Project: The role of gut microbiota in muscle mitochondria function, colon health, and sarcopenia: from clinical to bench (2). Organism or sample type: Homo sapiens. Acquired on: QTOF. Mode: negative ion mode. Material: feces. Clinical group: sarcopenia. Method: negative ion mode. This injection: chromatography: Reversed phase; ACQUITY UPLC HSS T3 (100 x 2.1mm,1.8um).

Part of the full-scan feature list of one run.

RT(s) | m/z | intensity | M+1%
13 | 327.919 | 3.1e2 | -
14 | 112.925 | 3.4e2 | -
21 | 362.855 | 2.7e2 | -
23 | 299.906 | 4.0e2 | -
28 | 103.977 | 3.4e2 | -
31 | 197.962 | 4.1e2 | -
31 | 170.947 | 2.3e2 | -
32 | 628.870 | 3.5e2 | -
41 | 162.940 | 6.6e2 | -
41 | 287.109 | 5.9e2 | -
41 | 194.989 | 5.8e2 | -
41 | 538.989 | 4.2e2 | -
41 | 246.048 | 3.5e2 | -
42 | 402.999 | 8.6e2 | -
42 | 500.975 | 8.6e2 | -
42 | 576.957 | 8.2e2 | -
42 | 305.022 | 7.3e2 | -
42 | 598.953 | 5.1e2 | -
42 | 560.984 | 4.6e2 | -
42 | 254.967 | 9.8e2 | -
42 | 614.925 | 9.0e2 | -
42 | 436.946 | 7.3e2 | -
42 | 630.900 | 7.2e2 | -
42 | 452.919 | 6.6e2 | -
42 | 354.942 | 6.0e2 | -
42 | 397.981 | 5.7e2 | -
42 | 338.969 | 5.0e2 | -
43 | 232.893 | 1.1e3 | -
43 | 412.873 | 1.0e3 | -
43 | 200.945 | 8.0e2 | -
43 | 298.922 | 7.7e2 | -
43 | 194.937 | 8.4e2 | -
43 | 276.928 | 7.4e2 | -
43 | 134.961 | 3.2e2 | -
44 | 273.038 | 8.0e2 | -
44 | 134.944 | 6.7e2 | -
44 | 267.962 | 6.5e2 | -
44 | 118.970 | 6.3e2 | -
44 | 259.021 | 5.9e2 | -
44 | 169.986 | 4.9e2 | -
44 | 214.049 | 1.2e3 | -
45 | 175.025 | 1.2e3 | -
45 | 94.926 | 1.2e3 | -
45 | 195.050 | 6.9e2 | -
45 | 261.028 | 6.1e2 | -
45 | 124.008 | 1.2e3 | -
45 | 257.934 | 1.1e3 | -
45 | 152.986 | 1.0e3 | -
45 | 300.127 | 9.7e2 | -
45 | 94.981 | 9.4e2 | -
45 | 145.062 | 8.3e2 | -
45 | 241.961 | 7.5e2 | -
45 | 343.037 | 7.2e2 | -
45 | 192.958 | 7.0e2 | -
45 | 80.966 | 6.8e2 | -
45 | 378.918 | 3.5e2 | -
46 | 218.040 | 1.0e3 | -
46 | 186.017 | 8.0e2 | -
46 | 170.044 | 8.0e2 | -
46 | 363.981 | 7.3e2 | -
46 | 461.958 | 5.2e2 | -
47 | 379.955 | 7.4e2 | -
47 | 576.957 | 7.0e2 | -
47 | 592.933 | 6.7e2 | -
47 | 338.969 | 4.8e2 | -
47 | 305.023 | 4.5e2 | -
47 | 436.946 | 1.0e3 | -
47 | 223.020 | 9.9e2 | -
47 | 354.943 | 9.2e2 | -
47 | 614.926 | 8.5e2 | -
47 | 499.106 | 4.1e2 | -
47 | 257.056 | 3.9e2 | -
48 | 212.033 | 8.5e2 | -
48 | 223.138 | 6.9e2 | -
48 | 149.101 | 4.5e2 | -
48 | 439.085 | 2.7e2 | -
48 | 196.060 | 5.6e2 | -
48 | 321.129 | 4.9e2 | -
49 | 83.014 | 7.9e2 | -
49 | 280.104 | 7.6e2 | -
49 | 154.062 | 7.5e2 | -
49 | 198.076 | 7.5e2 | -
49 | 981.016 | 4.7e2 | -
49 | 244.167 | 4.4e2 | -
49 | 95.015 | 3.2e2 | -
49 | 122.025 | 1.2e3 | -
49 | 296.134 | 1.1e3 | -
49 | 149.046 | 1.1e3 | -
49 | 143.036 | 8.3e2 | -
49 | 132.067 | 8.2e2 | -
49 | 253.093 | 8.0e2 | -
49 | 281.087 | 6.5e2 | -
49 | 158.082 | 5.8e2 | -
49 | 203.104 | 4.9e2 | -
49 | 213.088 | 4.3e2 | -
50 | 163.061 | 1.2e3 | -
50 | 200.056 | 9.5e2 | -
50 | 131.035 | 8.7e2 | -
50 | 95.935 | 7.9e2 | -
50 | 217.119 | 7.6e2 | -
